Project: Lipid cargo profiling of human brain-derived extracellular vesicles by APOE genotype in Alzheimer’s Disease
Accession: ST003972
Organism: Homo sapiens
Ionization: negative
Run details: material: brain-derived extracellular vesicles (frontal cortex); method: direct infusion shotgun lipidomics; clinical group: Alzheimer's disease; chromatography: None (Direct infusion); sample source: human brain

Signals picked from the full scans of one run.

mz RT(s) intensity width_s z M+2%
901.628 190 8.7e4 8 - -
668.379 190 8.1e4 34 - -
845.611 190 8.0e4 9 - -
828.504 190 8.0e4 29 - -
852.539 190 7.9e4 67 - -
930.535 190 7.9e4 31 - -
842.518 190 7.1e4 14 - -
703.521 190 6.9e4 4 - -
565.133 191 9.0e4 12 - -
710.623 191 9.0e4 60 - -
653.492 191 8.9e4 9 - -
570.466 191 8.4e4 53 - -
870.551 191 8.2e4 13 - -
595.227 191 7.5e4 41 - -
660.554 191 7.5e4 7 - -
915.526 191 7.3e4 13 - -
835.569 191 7.2e4 8 - -
875.678 191 6.8e4 5 - -
594.379 192 1.1e5 41 - -
699.981 192 7.7e4 4 - -
608.321 192 7.5e4 7 - -
709.442 194 8.2e4 13 - -
872.531 194 8.8e4 6 - -
950.534 194 8.2e4 7 - -
793.559 194 7.2e4 15 - -
585.435 194 7.0e4 13 - -
781.537 194 6.9e4 3 - -
626.324 195 9.7e4 18 - -
947.515 195 8.9e4 20 - -
845.631 195 7.2e4 30 - -
787.569 196 8.6e4 27 - -
918.666 196 8.6e4 33 - -
826.560 196 8.2e4 26 - -
881.520 196 7.9e4 23 - -
744.954 196 7.4e4 17 - -
925.927 196 7.3e4 4 - -
798.565 197 1.0e5 6 - -
741.489 197 7.8e4 9 - -
899.511 197 7.3e4 16 - -
703.521 197 7.0e4 4 - -
910.940 198 7.3e4 41 - -
801.566 198 7.0e4 12 - -
828.539 199 7.1e4 16 - -
886.510 199 9.0e4 10 - -
858.929 199 6.9e4 10 - -
912.489 200 7.0e4 9 - -
699.981 202 9.4e4 16 - -
842.519 202 7.8e4 3 - -
815.528 202 6.9e4 13 - -
784.514 203 1.3e5 35 - -
565.133 203 7.0e4 9 - -
872.531 204 7.7e4 7 - -
781.538 204 6.9e4 4 - -
776.437 206 6.9e4 18 - -
625.945 206 7.2e4 3 - -
988.846 207 9.5e4 45 - -
726.947 207 9.9e4 52 - -
710.472 207 8.9e4 34 - -
841.541 207 7.3e4 3 - -
950.570 208 8.8e4 13 - -
779.544 208 8.2e4 7 - -
908.925 208 8.1e4 15 - -
889.581 208 7.7e4 13 - -
853.508 208 7.2e4 7 - -
650.368 208 7.8e4 14 - -
851.660 208 7.5e4 6 - -
910.940 208 7.4e4 5 - -
817.505 208 7.4e4 15 - -
727.529 208 6.9e4 9 - -
793.505 209 9.6e4 27 - -
676.384 209 7.4e4 10 - -
859.534 209 1.3e5 46 - -
862.610 209 9.3e4 6 - -
676.949 209 8.9e4 10 - -
877.629 209 8.7e4 20 - -
674.368 209 7.2e4 12 - -
709.441 209 7.1e4 6 - -
744.491 209 6.8e4 4 - -
881.501 210 1.1e5 59 - -
856.498 210 1.0e5 50 - -
851.528 210 1.0e5 15 1 -
943.804 210 9.9e4 39 - -
728.496 210 9.6e4 14 - -
936.843 210 9.5e4 72 - -
599.320 210 9.2e4 30 - -
601.461 210 8.1e4 8 - -
965.561 210 7.7e4 14 - -
975.836 210 7.6e4 11 - -
805.503 210 7.6e4 3 - -
827.492 210 7.2e4 4 - -
950.534 210 7.0e4 7 - -
581.249 210 7.3e4 18 - -
819.536 211 7.2e4 9 - -
807.552 211 6.9e4 3 - -
807.502 211 8.5e4 15 - -
782.498 211 8.1e4 8 - -
736.406 212 8.0e4 15 - -
886.510 212 1.1e5 15 - -
828.504 212 9.1e4 25 - -
870.550 212 7.6e4 11 - -
858.929 212 7.5e4 14 - -
854.556 213 8.6e4 36 - -
930.536 213 7.7e4 20 - -
769.519 213 7.5e4 11 - -
762.507 213 7.0e4 4 - -
703.521 213 6.9e4 10 - -
937.943 213 6.8e4 21 - -
776.437 214 9.1e4 10 - -
745.523 214 7.8e4 12 - -
801.566 214 6.7e4 6 - -
626.952 214 1.2e5 32 - -
914.541 214 8.7e4 18 - -
625.945 214 8.3e4 9 - -
912.488 214 7.7e4 14 - -
740.482 214 7.3e4 20 2 -
883.517 214 7.2e4 5 - -
696.374 215 7.9e4 6 - -
760.550 216 7.4e4 7 - -
562.315 216 7.4e4 4 - -
809.938 216 7.3e4 9 - -
827.522 216 6.8e4 6 - -
859.663 218 1.0e5 70 - -
753.506 218 7.7e4 37 - -
599.320 218 7.4e4 9 - -
653.493 218 6.8e4 2 - -
723.517 218 8.2e4 8 - -
687.607 218 7.3e4 10 - -
709.441 219 7.2e4 13 - -
828.537 219 8.6e4 7 - -
798.565 219 8.6e4 14 - -
892.646 220 7.2e4 15 - -
819.554 221 8.1e4 9 - -
736.405 221 7.4e4 3 - -
581.249 222 7.9e4 19 - -
567.130 222 7.5e4 4 - -
556.305 222 8.6e4 46 - -
698.974 222 7.2e4 9 - -
631.509 222 7.2e4 8 - -
817.505 222 6.8e4 6 - -
710.973 223 8.8e4 6 - -
860.535 223 8.3e4 26 - -
889.581 223 6.7e4 10 - -
918.666 224 9.7e4 24 - -
827.563 224 7.4e4 17 - -
676.949 225 8.2e4 26 - -
682.574 225 8.2e4 7 - -
625.945 226 7.6e4 13 - -
696.374 226 8.2e4 12 - -
787.856 226 8.1e4 7 - -
908.925 226 8.0e4 18 - -
937.943 226 7.1e4 7 - -
620.357 226 7.1e4 9 - -
751.528 226 7.0e4 4 - -
813.513 227 7.2e4 4 - -
762.506 227 7.1e4 13 - -
740.482 227 6.9e4 5 - -
874.609 227 7.9e4 4 - -
872.531 227 7.7e4 17 - -
608.321 227 6.9e4 8 - -
797.534 229 7.4e4 13 - -
570.466 230 7.4e4 38 - -
769.572 230 9.6e4 5 - -
914.540 230 8.9e4 7 - -
793.559 230 8.4e4 7 - -
855.523 230 8.2e4 4 - -
860.536 230 8.1e4 15 - -
975.923 230 7.6e4 7 - -
819.536 230 7.4e4 18 - -
807.503 230 7.2e4 16 - -
861.663 230 7.2e4 25 - -
587.318 230 6.9e4 5 - -
889.582 232 8.0e4 9 - -
808.932 232 7.2e4 7 - -
858.929 232 7.2e4 3 - -
886.509 234 7.2e4 15 - -
678.399 234 7.2e4 3 - -
744.955 236 7.0e4 7 - -
910.940 236 6.9e4 3 - -
751.528 237 7.2e4 8 - -
798.564 238 8.1e4 4 - -
